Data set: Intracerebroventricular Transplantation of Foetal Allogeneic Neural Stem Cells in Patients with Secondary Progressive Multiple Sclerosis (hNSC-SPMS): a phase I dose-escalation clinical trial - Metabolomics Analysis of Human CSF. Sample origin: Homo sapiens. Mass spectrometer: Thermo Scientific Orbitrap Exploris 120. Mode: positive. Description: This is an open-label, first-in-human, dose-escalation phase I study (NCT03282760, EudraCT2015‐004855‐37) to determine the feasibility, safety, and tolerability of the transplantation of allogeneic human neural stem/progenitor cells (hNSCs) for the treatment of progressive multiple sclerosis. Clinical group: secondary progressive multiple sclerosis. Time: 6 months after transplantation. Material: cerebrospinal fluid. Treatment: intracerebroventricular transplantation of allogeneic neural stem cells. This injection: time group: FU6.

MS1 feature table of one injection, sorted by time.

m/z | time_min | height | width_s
281.0510 | 2.08 | 7.9e4 | 2
343.2857 | 2.08 | 6.7e4 | 6
349.1986 | 2.08 | 5.7e4 | 8
373.2197 | 2.08 | 5.6e5 | 1
225.0436 | 2.08 | 4.8e5 | 2
633.1506 | 2.08 | 4.5e5 | 17
413.2663 | 2.08 | 3.1e5 | 6
293.1722 | 2.08 | 1.4e5 | 4
199.1693 | 2.08 | 1.3e5 | 1
398.8423 | 2.08 | 1.1e5 | 5
408.3085 | 2.08 | 8.5e4 | 2
307.1879 | 2.08 | 8.2e4 | 6
366.2251 | 2.08 | 7.8e4 | 4
798.1627 | 2.08 | 7.7e4 | 8
393.8318 | 2.08 | 6.5e4 | 8
321.2035 | 2.08 | 5.5e4 | 5
113.0711 | 2.09 | 2.5e5 | 1
291.1566 | 2.09 | 1.3e5 | 6
292.1883 | 2.09 | 9.0e4 | 2
149.0234 | 2.09 | 8.3e4 | 1
337.2350 | 2.09 | 5.7e4 | 6
161.0812 | 2.09 | 1.6e5 | 2
301.1985 | 2.09 | 1.4e5 | 2
385.1832 | 2.09 | 6.5e4 | 1
214.2530 | 2.09 | 6.2e4 | 1
304.1883 | 2.10 | 6.8e5 | 1
282.2064 | 2.10 | 2.7e5 | 1
398.3408 | 2.10 | 1.9e5 | 7
635.1474 | 2.10 | 1.7e5 | 15
393.3302 | 2.10 | 1.3e5 | 5
797.1622 | 2.10 | 1.1e5 | 6
241.2161 | 2.10 | 5.8e4 | 2
155.1431 | 2.10 | 5.2e4 | 8
239.1278 | 2.10 | 8.1e5 | 1
136.0216 | 2.10 | 6.9e5 | 1
265.1772 | 2.10 | 1.5e5 | 2
384.3249 | 2.10 | 1.4e5 | 8
799.1602 | 2.10 | 6.2e4 | 13
270.3156 | 2.10 | 4.9e4 | 1
348.2146 | 2.11 | 3.7e5 | 3
308.2221 | 2.11 | 2.7e5 | 2
294.2039 | 2.11 | 2.3e5 | 1
407.3461 | 2.11 | 2.0e5 | 6
272.2221 | 2.11 | 1.8e5 | 1
397.3327 | 2.11 | 1.6e5 | 7
100.1123 | 2.11 | 6.0e4 | 5
113.0711 | 2.11 | 2.7e5 | 1
688.1619 | 2.11 | 2.3e5 | 3
268.1882 | 2.11 | 2.1e5 | 1
266.1517 | 2.11 | 1.6e5 | 1
124.0870 | 2.11 | 1.6e5 | 1
273.2535 | 2.11 | 1.6e5 | 1
312.2533 | 2.11 | 1.3e5 | 4
155.1066 | 2.11 | 1.2e5 | 2
182.5877 | 2.11 | 1.0e5 | 1
505.3350 | 2.11 | 1.0e5 | 1
374.3266 | 2.11 | 7.9e4 | 1
438.2826 | 2.11 | 7.9e4 | 5
193.1587 | 2.11 | 7.3e5 | 1
175.1481 | 2.11 | 5.3e5 | 1
343.0529 | 2.11 | 3.4e5 | 1
411.0403 | 2.11 | 2.1e5 | 1
229.1798 | 2.11 | 1.9e5 | 2
479.0279 | 2.11 | 1.6e5 | 1
167.1067 | 2.11 | 1.3e5 | 1
109.1014 | 2.11 | 5.4e4 | 2
244.1907 | 2.11 | 5.0e4 | 4
159.9690 | 2.12 | 4.6e5 | 1
191.1642 | 2.12 | 3.9e5 | 1
257.1721 | 2.12 | 1.7e5 | 1
318.1652 | 2.12 | 1.7e5 | 1
328.1207 | 2.12 | 1.5e5 | 1
157.1223 | 2.12 | 1.5e5 | 2
308.1365 | 2.12 | 1.4e5 | 1
746.6065 | 2.12 | 1.1e5 | 10
349.2178 | 2.12 | 7.5e4 | 2
433.7993 | 2.12 | 5.7e4 | 4
207.0320 | 2.12 | 8.4e5 | 1
241.1410 | 2.12 | 8.3e5 | 1
80.9479 | 2.12 | 8.1e5 | 1
304.8944 | 2.12 | 6.9e5 | 1
270.9777 | 2.12 | 6.1e5 | 1
140.0683 | 2.12 | 5.0e5 | 1
498.9014 | 2.12 | 4.8e5 | 1
218.9198 | 2.12 | 4.7e5 | 1
264.1934 | 2.12 | 4.7e5 | 1
352.8976 | 2.12 | 3.2e5 | 1
420.8851 | 2.12 | 3.1e5 | 1
82.9450 | 2.12 | 3.0e5 | 1
760.5857 | 2.12 | 3.0e5 | 12
372.8818 | 2.12 | 2.9e5 | 1
566.8890 | 2.12 | 2.7e5 | 1
785.6536 | 2.12 | 2.7e5 | 11
810.5995 | 2.12 | 2.2e5 | 1
440.8692 | 2.12 | 2.2e5 | 1
782.5679 | 2.12 | 2.1e5 | 1
464.1302 | 2.12 | 2.1e5 | 1
249.0585 | 2.12 | 1.8e5 | 1
297.0824 | 2.12 | 1.8e5 | 2
181.9882 | 2.12 | 1.8e5 | 1
